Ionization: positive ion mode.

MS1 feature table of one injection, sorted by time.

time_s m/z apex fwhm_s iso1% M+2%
158 752.818 4.3e3 2 - -
158 441.913 4.1e3 2 - -
158 758.372 3.8e3 2 77 -
159 725.399 2.1e4 2 68 -
159 483.937 2.1e4 2 70 -
159 736.385 5.9e3 2 47 -
159 762.056 5.3e3 2 125 -
159 477.253 4.4e3 2 - -
159 755.367 4.4e3 2 82 -
159 513.746 3.6e3 3 - -
159 744.368 3.5e3 1 - -
159 747.395 3.3e3 2 - -
159 432.222 5.3e3 3 - -
159 494.772 1.7e4 3 49 -
159 458.258 6.1e3 3 61 -
159 392.196 3.6e3 1 - -
159 391.948 3.4e3 2 - -
160 371.226 2.2e4 2 17 -
160 359.834 8.5e3 2 - -
160 538.943 5.6e3 3 93 -
160 386.871 3.6e3 2 - -
160 359.494 1.7e4 2 - -
160 538.735 9.2e3 2 - -
160 493.788 7.0e3 2 - -
160 491.255 6.5e3 2 - -
160 494.282 6.5e3 2 - -
160 409.186 5.0e3 2 - -
160 362.240 4.3e3 2 - -
160 552.736 4.0e3 2 - -
160 465.235 3.3e3 1 - -
161 533.293 1.8e4 2 23 -
161 286.127 8.4e3 1 - -
161 687.318 6.5e3 2 75 -
161 232.930 5.5e3 2 - -
161 273.951 5.7e3 3 - -
161 537.613 2.3e4 2 78 -
161 672.352 1.9e4 2 60 -
161 377.147 1.4e4 2 19 -
161 833.888 1.0e4 1 73 -
161 413.460 8.7e3 2 - -
